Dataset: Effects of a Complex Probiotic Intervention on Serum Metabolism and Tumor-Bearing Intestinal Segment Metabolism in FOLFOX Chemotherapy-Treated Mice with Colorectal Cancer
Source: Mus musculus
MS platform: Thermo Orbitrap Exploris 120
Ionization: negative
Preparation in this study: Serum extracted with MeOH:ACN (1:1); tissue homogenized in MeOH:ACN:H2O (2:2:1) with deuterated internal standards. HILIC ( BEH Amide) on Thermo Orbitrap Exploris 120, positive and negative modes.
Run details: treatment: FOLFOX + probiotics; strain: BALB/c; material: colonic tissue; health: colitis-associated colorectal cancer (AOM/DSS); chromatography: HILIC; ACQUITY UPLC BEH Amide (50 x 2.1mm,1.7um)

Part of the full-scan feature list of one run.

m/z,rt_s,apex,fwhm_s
332.072,93,2.5e5,5
97.040,93,2.3e5,32
859.529,93,2.0e5,18
572.241,93,1.4e5,3
171.957,93,1.3e5,12
289.066,94,9.2e5,25
272.040,94,7.0e5,22
752.555,94,6.5e5,28
325.183,94,3.7e5,33
192.033,94,3.4e5,7
392.209,94,3.4e5,5
276.071,94,3.3e5,23
141.980,94,3.1e5,4
224.048,94,2.2e5,11
831.584,94,2.2e5,15
372.212,94,2.1e5,5
87.045,94,2.0e5,13
784.519,94,1.8e5,23
712.490,94,1.1e5,15
102.031,95,1.0e6,27
765.504,95,7.4e5,25
99.021,95,4.0e5,28
197.056,95,3.2e5,34
261.127,95,3.0e5,7
311.167,95,1.9e5,34
112.015,95,1.8e5,31
184.097,95,1.4e5,4
290.051,95,1.1e6,25
334.085,95,6.9e5,4
131.034,95,2.9e5,15
196.001,95,2.4e5,29
256.012,95,2.2e5,26
857.601,95,2.1e5,15
458.347,95,2.0e5,7
870.619,95,2.0e5,17
187.050,95,1.7e5,28
467.299,95,1.2e5,5
182.075,96,8.7e5,5
375.108,96,4.7e5,5
219.058,96,3.8e5,5
240.035,96,3.4e5,32
219.038,96,3.4e5,11
357.097,96,3.0e5,4
178.050,96,2.5e5,4
265.084,96,2.4e5,4
241.039,96,2.4e5,4
699.514,96,1.8e5,28
268.059,96,1.7e5,3
202.066,96,1.4e5,9
221.055,96,1.3e5,3
248.079,96,1.2e5,11
269.248,96,1.2e5,14
434.303,96,1.2e5,4
860.535,96,1.1e5,14
223.075,97,1.2e6,5
844.606,97,1.1e6,19
180.027,97,6.4e5,20
188.092,97,5.8e5,4
227.014,97,3.6e5,11
180.033,97,3.2e5,4
139.092,97,3.1e5,4
374.124,97,2.7e5,4
804.612,97,2.5e5,15
910.698,97,2.1e5,8
847.637,97,1.1e6,11
846.624,97,9.3e5,15
845.620,97,9.3e5,11
98.027,97,9.0e5,11
819.594,97,8.7e5,19
874.660,97,7.3e5,9
872.646,97,6.6e5,9
98.028,97,6.5e5,29
98.029,97,6.0e5,4
716.521,97,5.2e5,29
213.066,97,4.0e5,11
214.108,97,3.7e5,25
176.038,97,3.6e5,5
310.114,97,3.1e5,5
294.077,97,2.9e5,18
98.031,97,2.3e5,17
908.683,97,1.9e5,7
406.197,97,1.9e5,5
857.672,97,1.5e5,5
442.173,97,1.4e5,3
853.532,97,1.2e5,17
147.012,97,1.2e5,21
225.070,97,1.1e5,5
729.559,97,1.1e5,9
700.526,98,1.2e6,28
744.554,98,7.1e5,28
726.542,98,6.1e5,25
764.593,98,5.9e5,13
396.107,98,3.0e5,5
469.192,98,2.0e5,4
247.054,98,1.9e5,13
295.608,98,1.5e5,3
283.190,98,1.4e5,7
281.082,98,1.1e5,10
333.111,99,8.3e5,5
172.097,99,3.9e5,5
